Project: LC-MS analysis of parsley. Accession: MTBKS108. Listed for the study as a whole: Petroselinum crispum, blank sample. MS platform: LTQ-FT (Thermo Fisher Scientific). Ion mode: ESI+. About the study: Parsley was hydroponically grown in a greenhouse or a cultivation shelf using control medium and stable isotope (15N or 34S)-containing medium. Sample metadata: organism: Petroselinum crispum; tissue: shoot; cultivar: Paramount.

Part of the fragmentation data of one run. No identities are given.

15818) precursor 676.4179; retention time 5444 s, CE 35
Top: 331.2705	657.3952	658.2996 | High: 271.0248	343.3660	516.2963	529.6705	532.1402	538.9718	549.7928	573.4980	606.8062	616.5905	630.5548	638.0684	642.7302 | Mid: 283.2012	321.1188	351.2497	353.3506	379.4323	384.3258	388.6605	392.4203	412.2534	445.2148	481.3227	491.2109	519.7700	523.5007	527.2872	535.5751	565.5047	617.7563	618.4601	644.0717

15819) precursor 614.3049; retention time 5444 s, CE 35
Top: 595.3463	596.4705 | Mid: 295.3685	299.0698	303.8908	313.0638	321.1171	343.1914	346.2589	381.1553	389.2353	391.1479	443.1686	448.4589	452.4561	464.3777	471.5275	475.3586	497.3076	521.5159	530.4863	535.0096	537.5428	539.3351	546.9670	551.5360	553.3096	559.4129	568.5838	570.5833	578.4628	581.6566	582.4053	583.2170	585.6252	586.6024

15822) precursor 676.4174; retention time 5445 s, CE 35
Top: 657.7889	658.6435 | High: 393.3254	491.4659	503.5975	531.4597	541.3953	542.3239	547.5921	577.5640	602.6775 | Mid: 223.1820	316.2976	317.1564	334.0912	338.7556	343.2517	347.3778	365.1313	370.1866	413.4603	422.2868	447.1567	464.2339	486.3271	505.5082	534.6968	548.4548	573.4860	574.6982	588.4631	604.0539	617.5343	630.1295	630.7442	640.3116

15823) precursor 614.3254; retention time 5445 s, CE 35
Top: 595.4269	596.4348 | Mid: 256.9053	289.2314	365.3348	367.3255	371.2150	387.1329	389.4124	416.4379	425.2189	441.0839	443.1504	467.3942	469.1593	470.3287	477.3923	483.2782	501.2377	521.2973	538.7026	541.2566	544.4343	546.5502	553.3813	554.4806	555.5463	560.8707	567.8583	569.2894	577.3602	578.2939	579.2722	583.4903	591.2418	597.2578

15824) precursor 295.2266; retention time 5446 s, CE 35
Top: 277.1904 | Low: 151.1042	161.1910	179.1735	241.1409

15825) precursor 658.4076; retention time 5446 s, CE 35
Top: 517.4450	518.4700	640.5623 | High: 641.4741 | Mid: 560.6126

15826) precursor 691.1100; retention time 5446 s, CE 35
Top: 529.5580 | High: 672.3043	673.4982 | Mid: 285.2247	317.2885	331.2930	401.1468	419.2626	421.2422	428.2225	433.3856	439.4749	463.5345	477.2693	479.1736	503.9104	505.2053	507.1527	511.4917	541.5794	547.1281	547.8123	548.5457	549.6310	557.8934	571.4174	581.4703	585.1886	591.0778	605.5536	629.6387	632.3862	633.3449	637.3824	646.5251	655.3292

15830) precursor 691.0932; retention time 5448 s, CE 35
Top: 529.5015	672.4803	673.5118 | Mid: 227.2580	279.3420	325.9243	349.1284	353.3279	401.4912	417.3017	420.3998	437.3189	455.4133	472.3606	475.7593	492.1005	493.5396	501.5371	511.3612	513.5004	519.5388	547.4873	553.3068	571.5733	593.2400	603.7272	615.1962	629.5174	632.4217	641.2122	644.8007	645.6251	646.4856	647.2819	654.8163	655.5579

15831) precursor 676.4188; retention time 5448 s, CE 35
Top: 657.5714	658.5319 | High: 542.7133 | Mid: 205.0549	219.2445	241.0252	267.3126	287.1184	325.1585	345.2354	353.1804	369.7136	391.1701	399.1895	418.0759	420.3782	464.3235	491.5087	492.3614	501.5173	513.4783	531.2593	533.4980	536.2398	541.9882	545.5909	563.3474	573.5244	575.7957	595.0539	602.4046	621.6436	626.6437	630.4827	632.0291	633.5128

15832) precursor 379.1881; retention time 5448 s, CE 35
Top: 361.2317 | High: 212.1597	360.2079 | Mid: 174.0185	174.9698	195.1171	241.0995	253.0734	255.1565	257.1978	263.2128	265.1388	277.1194	281.3340	290.2236	291.1824	293.0901	295.1214	309.3226	314.3733	315.3017	319.3004	320.1153	321.1965	332.0939	333.1515	334.2185	335.2675	343.3447	344.1204	346.6540	348.1109	350.3208	351.3065	362.3276	369.3965

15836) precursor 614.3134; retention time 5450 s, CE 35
Top: 595.4329	596.4798 | High: 551.6187 | Mid: 283.2588	308.2345	350.2474	353.3796	355.0704	358.9666	363.2371	365.2997	391.0605	427.7711	433.7941	478.3416	479.0819	507.2289	515.3879	521.5296	525.9705	528.5941	529.3471	539.5540	545.4624	547.4189	550.3609	555.4435	557.6426	563.2946	568.2045	569.7095	571.5344	577.6734	578.3602	581.4933	585.9295

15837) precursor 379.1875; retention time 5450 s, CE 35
Top: 361.2693 | High: 360.1781 | Mid: 191.0427	203.0010	212.0509	214.2528	241.1707	252.9482	269.2435	277.2323	291.3329	297.2502	318.3880	319.3034	322.3603	332.3237	333.3519	343.1166	351.2769	369.7752 | Low: 133.0217	137.9387	190.0274	200.8636	210.1236	223.0795	229.1228	238.9779	250.9409	255.0694	262.0348	270.0279	299.2083	323.2234	350.2766	364.3068

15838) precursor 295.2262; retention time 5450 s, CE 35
Top: 277.1864 | Low: 179.1128	237.1235	241.2076	259.1876

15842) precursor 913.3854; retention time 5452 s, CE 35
Top: 271.1235 | High: 519.2534 | Mid: 313.2492	433.0580	501.1962	665.3038	827.2439	894.3862	895.4531 | Low: 379.1971	475.1316

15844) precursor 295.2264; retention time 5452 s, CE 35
Top: 277.2029 | Low: 179.1803	241.2343	259.3071

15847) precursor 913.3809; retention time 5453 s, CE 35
Top: 271.1438 | High: 519.2363 | Mid: 433.0809	475.1869	665.2565	827.2082 | Low: 312.9874	867.6352	869.6813	895.3714

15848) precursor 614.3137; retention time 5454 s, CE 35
Top: 595.4833	596.4448 | High: 555.6183 | Mid: 301.2362	326.4066	335.3260	365.1546	403.3925	410.4466	411.5037	425.2229	429.9691	467.1620	471.2386	479.2819	481.4504	487.2939	509.4238	521.4383	522.3840	522.9997	539.4924	552.5610	554.2917	559.1375	567.9047	569.6591	570.4079	571.8867	577.4955	578.5569	579.3948	581.3914	582.0856	583.5574	597.2358

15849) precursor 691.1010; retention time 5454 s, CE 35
Top: 672.4412 | High: 529.3865	673.5397 | Mid: 310.0656	375.2808	413.4598	425.1162	429.1417	429.8641	439.5143	448.5142	463.4277	489.1912	499.4713	511.5038	517.0018	524.5157	527.7482	537.5919	540.3369	546.4774	547.7471	559.2947	570.0575	573.5357	595.1631	619.7784	630.2957	631.3931	633.2983	640.8786	644.5916	645.6656	647.2972	654.4316	661.7038

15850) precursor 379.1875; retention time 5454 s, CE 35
Top: 360.2719	361.3102 | High: 321.2177 | Mid: 203.0993	205.1519	212.0903	221.0262	239.1913	241.2577	242.2899	249.2146	251.2880	254.0234	259.3103	277.1592	290.1335	291.0692	297.3671	299.2303	305.1700	316.7403	318.7117	325.1497	332.3374	333.2031	335.2651	343.1429	346.2964	350.2114	351.3596	359.1041	362.9311	364.2386	370.2928 | Low: 301.1219	317.7909

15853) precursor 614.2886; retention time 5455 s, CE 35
Top: 595.5177	596.4512 | High: 577.5286 | Mid: 237.2574	283.2383	285.3196	289.3356	325.6613	339.2551	363.6583	373.3782	379.0813	455.0383	459.5135	464.4318	481.3723	483.0293	494.3979	499.2791	525.3105	542.4369	551.5751	553.2029	554.6777	556.5182	560.5870	564.5163	567.2975	568.2267	569.5845	570.3044	578.4560	581.4829	582.5471	585.9508	597.1920

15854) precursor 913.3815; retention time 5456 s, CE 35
Top: 271.0866	519.0820 | Mid: 432.9577	665.3947	827.3897	869.1959	894.4421	895.3795 | Low: 475.1287

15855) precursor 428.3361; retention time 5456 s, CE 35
Top: 410.3754 | Mid: 137.9738	156.1181 | Low: 314.3120	392.3156

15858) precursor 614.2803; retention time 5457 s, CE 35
Top: 595.4018	596.5226 | Mid: 282.2481	327.2772	331.2612	333.1501	345.2728	365.1224	383.2889	399.4278	402.6709	415.2557	423.1202	429.4835	441.3779	461.4607	474.3652	479.4118	483.1506	495.3321	497.4754	499.2445	509.1753	513.3236	525.8083	539.3030	551.1910	553.2666	555.5504	567.7576	568.4040	572.3238	577.5271	578.4651	597.4164	605.5627

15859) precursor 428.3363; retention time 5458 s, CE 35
Top: 410.3737 | Mid: 137.9664	392.3640 | Low: 156.0244

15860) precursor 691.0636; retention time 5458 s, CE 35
Top: 672.3727 | High: 673.5736 | Mid: 270.0427	271.0368	311.0510	333.3152	361.4263	389.2245	456.8637	479.6968	491.5138	528.9196	529.5611	541.5795	545.7782	551.4291	553.7927	560.3303	567.5298	581.4601	585.4267	592.5584	595.3540	605.7306	627.6456	629.3897	631.6151	632.5917	633.7357	636.6218	644.8052	648.6298	654.4290	655.4899	657.9385	658.6785

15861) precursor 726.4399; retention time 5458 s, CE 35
Top: 524.5145	707.6098	708.4886 | High: 241.2552	493.6686	508.1242	681.5665 | Mid: 292.2605	303.0899	380.3481	382.3863	403.4681	478.3461	488.4979	512.1115	527.4833	529.4526	534.3648	541.7933	542.5101	543.9828	555.5533	604.7186	606.5177	609.2607	614.3051	624.2945	625.5750	626.3054	636.3558	641.2175	645.2033	669.3898	680.1927	683.1516	694.8789

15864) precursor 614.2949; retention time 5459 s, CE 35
Top: 595.4758 | High: 596.5634 | Mid: 193.1918	277.3218	289.2835	317.1714	333.3851	339.2316	365.1700	405.3604	406.1824	415.4897	433.4393	441.4278	471.1815	479.2186	507.8251	509.8003	510.5881	511.5809	521.3942	540.5629	543.6257	545.4460	550.0624	553.4995	554.4680	555.7553	564.0504	567.4340	569.5666	577.0709	577.8393	581.1488	583.2945	598.2145

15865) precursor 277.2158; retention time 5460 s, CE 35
Top: 259.2469 | High: 135.0846	149.0344	161.1494	163.2063	165.1092	179.1132	207.1795	221.0676	231.2582	235.2300	241.2075 | Mid: 93.0123	94.9975	104.9883	107.0613	109.0983	119.0658	121.0062	131.0072	133.0744	147.1446	151.0462	159.0857	171.0239	173.0550	175.0879	177.1312	181.1271	185.1857	189.1566	193.1870	195.1465	199.1314	217.1737	249.1828

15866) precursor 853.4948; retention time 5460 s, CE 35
Top: 835.1503 | High: 699.3159 | Mid: 383.3654	387.2237	436.4136	511.3608	521.5895	531.3548	545.5416	551.6348	555.4089	569.4673	597.3782	619.4011	625.4233	640.6190	641.6306	651.2468	669.2451	680.4778	682.8690	697.7198	713.4208	718.9142	723.5095	726.1420	729.6771	761.3863	794.8170	798.0840	809.6292	812.6533	817.0164	822.5021	825.6161	836.1263

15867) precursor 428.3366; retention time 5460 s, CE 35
Top: 410.3644 | Mid: 138.0122 | Low: 156.0689	315.1991	392.3830

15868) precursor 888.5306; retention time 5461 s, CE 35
Top: 631.4461 | High: 632.6663	659.3817	869.5868 | Mid: 307.3550	469.3426	478.2276	529.4104	542.7178	569.4673	575.3773	593.6052	605.4896	618.4719	630.8301	642.5694	646.6614	657.6996	660.1543	662.6522	686.2247	716.0024	716.8159	720.5402	726.5362	758.6761	759.8563	773.7768	775.2340	788.0139	798.0051	828.5599	842.0540	843.9958	868.9086	870.5966

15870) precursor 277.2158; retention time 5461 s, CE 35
Top: 259.2128 | High: 135.1030	149.0834	161.0267	163.1204	165.0315	179.1908	207.1381	221.2135	231.2073	235.1199	241.2494 | Mid: 93.0415	95.0679	107.0626	109.0505	119.1130	120.9979	131.0641	133.0709	145.0803	147.0055	150.9438	157.1799	159.0770	171.1164	173.1788	175.1818	177.0371	185.0734	189.0706	193.1766	195.2197	203.2137	217.2313	249.2296

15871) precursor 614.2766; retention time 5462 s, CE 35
Top: 595.4611 | High: 596.4337 | Mid: 255.2672	265.2724	289.3481	353.1896	357.2849	363.2390	365.3259	375.0546	399.1934	401.2355	413.2874	431.3784	447.4944	450.2119	503.3408	510.3036	513.7043	524.9864	539.3817	551.0591	553.4599	555.5423	556.5214	567.6752	568.7141	569.4588	577.6784	578.5220	581.3798	592.9354	597.3179 | Low: 381.1321	442.3489	537.4911

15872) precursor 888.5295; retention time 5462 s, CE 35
Top: 631.4379 | High: 632.4434	659.5244 | Mid: 387.2402	497.4362	529.5016	577.4725	660.7196	678.5385	691.3868	715.7520	725.6874	754.3561	773.3104	835.4944	841.4736	843.6297	852.4316	859.6393	869.4092	870.5645 | Low: 432.1866	469.7496	558.4562	602.4033	649.7629	704.8843	716.5909	729.6042	735.3760	745.4352	790.6290	791.8935	817.3172	823.7186	855.4260

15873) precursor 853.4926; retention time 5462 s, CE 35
Top: 834.7321	835.6181 | High: 314.9456	494.2488	531.2272	629.4583	631.8497	651.3971	662.3823	681.1954	692.0201	717.7432	725.3170	771.5506	777.5527	781.5520	807.2817	809.6009	816.9803	825.9999 | Mid: 307.1555	391.4562	423.3189	480.5323	511.3209	551.4752	573.4270	669.4515	710.8387	712.2695	715.2894	737.9434	740.6149	745.3338	759.7222	776.2081

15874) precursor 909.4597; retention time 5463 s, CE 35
Top: 631.3368	697.4497	891.1659 | High: 548.6923	582.7125	653.3082	741.6694	775.8936	796.1531	809.8766	814.9972	841.5876	862.6035	890.4250	891.8104 | Mid: 344.1028	443.4202	509.5822	512.5229	549.7402	591.3475	644.6155	680.9635	734.0653	747.8369	752.3664	767.3439	793.0228	817.0078	829.5306	844.7567	850.8572	851.9642	865.4205	872.5551	883.9005

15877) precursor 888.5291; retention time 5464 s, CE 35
Top: 631.4064	659.4561 | High: 632.4701	869.5144	870.6509 | Mid: 335.1110	357.4300	469.1829	499.0361	515.4150	529.5129	575.5196	585.4758	590.3995	649.2080	660.5735	671.5598	673.4821	692.3275	713.4257	715.5592	723.4901	726.0207	737.9066	747.4765	754.7424	761.6694	831.8884	832.5357	842.0200	842.8733	843.8817	844.6905	852.5565	855.5374	858.1252

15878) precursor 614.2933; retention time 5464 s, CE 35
Top: 595.4592 | High: 596.5344 | Mid: 183.2095	229.2381	251.2764	269.2057	276.8727	297.1816	301.0541	317.3199	319.3224	332.3165	345.1100	433.2360	441.3848	463.2831	465.3633	469.5187	483.2758	493.2775	497.5622	509.4489	513.6526	525.4459	527.4224	547.7092	553.3596	554.2689	555.4313	563.5769	569.5722	577.7012	578.6935	581.4495	583.3950	597.5084

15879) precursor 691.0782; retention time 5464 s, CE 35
Top: 672.2477	673.1113 | High: 510.9880	528.7044	618.4370	644.4991	673.8559 | Mid: 310.8823	333.2986	346.9767	352.3033	377.4021	379.2552	391.2623	435.6954	437.9527	443.3705	473.3921	479.2416	491.4659	503.2724	506.4648	515.2391	519.5277	572.2857	583.4477	600.7282	606.2608	616.4630	628.9490	631.4553	632.7116	634.0053	646.7253	647.8220	662.6371

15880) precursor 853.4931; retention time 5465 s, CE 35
Top: 835.5591 | High: 543.4322	635.4835	719.7188	779.4958	807.4424	834.6519 | Mid: 271.0972	332.3884	477.4530	494.0146	510.3820	523.4826	538.3497	539.1557	541.5406	549.2320	553.4985	577.4585	593.3156	601.7097	625.4378	641.6647	667.0490	675.1639	680.5442	691.6934	721.7437	729.6203	790.2504	793.5144	806.6523	809.5323	817.3395	823.3555	836.5184
